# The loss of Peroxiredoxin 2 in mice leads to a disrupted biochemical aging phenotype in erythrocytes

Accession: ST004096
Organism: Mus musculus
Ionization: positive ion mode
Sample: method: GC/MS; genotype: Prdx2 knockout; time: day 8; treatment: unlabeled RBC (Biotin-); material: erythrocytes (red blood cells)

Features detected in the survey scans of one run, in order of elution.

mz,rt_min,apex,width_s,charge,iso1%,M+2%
95.5,14.27,9.0e4,3,-,-,-
178.9,14.27,7.1e4,3,-,-,-
146.2,14.27,1.0e5,2,-,-,-
71.1,14.28,7.1e4,3,-,-,-
354.6,14.28,7.1e4,1,-,-,-
132.8,14.28,1.6e5,2,-,-,-
280.4,14.28,1.4e5,5,-,-,-
211.2,14.28,8.5e4,2,-,-,-
338.8,14.29,7.2e4,1,-,-,-
269.0,14.29,7.2e4,2,-,-,-
268.2,14.29,6.7e4,2,-,-,-
220.4,14.30,7.6e4,4,-,-,-
55.1,14.30,9.1e4,3,-,-,-
117.1,14.30,7.8e4,4,-,-,-
121.1,14.30,7.5e4,1,-,-,-
415.0,14.30,7.3e4,1,-,-,-
324.7,14.31,1.3e5,2,-,-,-
77.1,14.31,8.5e4,9,-,-,-
279.8,14.31,8.2e4,2,-,-,-
135.1,14.32,1.3e5,3,-,-,-
416.0,14.32,7.2e4,2,-,-,-
210.0,14.32,7.6e4,2,-,-,-
129.2,14.32,7.4e4,5,-,-,-
211.0,14.33,9.9e4,2,-,-,-
131.1,14.33,8.4e4,2,-,-,-
269.1,14.34,6.7e4,1,-,-,-
192.1,14.34,1.3e5,5,-,-,-
357.2,14.34,1.2e5,1,-,-,-
206.2,14.35,3.1e5,4,-,-,-
118.8,14.35,7.9e4,5,-,-,-
95.1,14.35,6.9e4,3,-,-,-
221.1,14.35,1.9e5,6,-,-,-
116.8,14.35,1.2e5,2,-,-,-
431.2,14.35,6.9e4,2,-,-,-
340.1,14.35,1.0e5,2,-,-,-
428.8,14.35,9.4e4,1,-,-,-
280.2,14.37,1.6e5,1,-,-,-
145.2,14.37,7.2e4,1,-,-,-
315.2,14.37,7.0e4,1,-,-,-
278.9,14.37,6.8e4,2,-,-,-
325.9,14.37,1.1e5,2,-,-,-
279.8,14.37,1.0e5,4,-,-,-
328.2,14.37,9.2e4,4,-,-,-
71.5,14.37,6.9e4,2,-,-,-
210.2,14.37,9.7e4,4,-,-,-
253.0,14.37,9.0e4,9,-,-,-
339.4,14.39,7.3e4,3,-,-,-
146.3,14.39,1.2e5,3,-,-,-
190.4,14.39,1.1e5,2,-,-,-
415.0,14.39,1.0e5,2,-,-,-
430.1,14.40,1.0e5,6,-,-,-
77.1,14.40,7.4e4,4,-,-,-
258.2,14.40,1.2e5,1,-,-,-
250.1,14.40,8.4e4,2,-,-,-
57.2,14.40,7.5e4,2,-,-,-
315.2,14.40,3.0e5,1,1,30,27
169.3,14.40,2.6e5,2,-,-,-
192.1,14.40,2.5e5,2,-,-,-
299.1,14.40,2.5e5,2,-,-,-
230.3,14.40,1.3e5,1,-,-,-
204.1,14.40,1.1e5,3,-,-,-
236.1,14.40,9.2e4,1,-,-,-
313.3,14.40,9.2e4,1,-,-,-
243.1,14.40,9.0e4,1,-,-,-
300.1,14.40,8.7e4,1,-,-,-
116.7,14.40,8.5e4,2,-,-,-
211.0,14.40,8.3e4,2,-,-,-
170.3,14.40,7.8e4,1,-,-,-
382.0,14.40,7.5e4,1,-,-,-
169.0,14.41,2.4e5,1,-,-,-
268.4,14.41,7.9e4,2,-,-,-
251.0,14.41,7.8e4,2,-,-,-
220.7,14.42,1.1e5,1,-,-,-
343.4,14.42,7.3e4,1,-,-,-
279.4,14.42,9.9e4,2,-,-,-
197.1,14.42,9.5e4,4,-,-,-
284.1,14.42,9.0e4,1,-,-,-
104.6,14.42,7.5e4,3,-,-,-
280.3,14.43,1.5e5,4,-,-,-
148.1,14.43,1.3e5,5,-,-,-
177.0,14.43,1.1e5,7,-,-,-
298.8,14.43,9.0e4,2,-,-,-
326.6,14.44,1.5e5,2,-,-,-
266.2,14.44,8.2e4,2,-,-,-
324.3,14.44,7.1e4,3,-,-,-
239.1,14.44,9.0e4,2,-,-,-
401.1,14.45,7.4e4,2,-,-,-
269.2,14.45,7.1e4,2,-,-,-
179.1,14.45,9.4e4,3,-,-,-
96.8,14.45,8.1e4,5,-,-,-
268.0,14.45,7.4e4,3,-,-,-
81.1,14.45,7.0e4,1,-,-,-
205.7,14.46,1.2e5,2,-,-,-
132.1,14.46,9.6e4,2,-,-,-
129.0,14.46,9.1e4,2,-,-,-
312.8,14.46,6.8e4,3,-,-,-
74.1,14.47,2.4e5,9,-,-,-
355.2,14.47,2.2e5,2,-,-,-
221.2,14.47,2.1e5,11,-,-,-
250.1,14.47,7.3e4,1,-,-,-
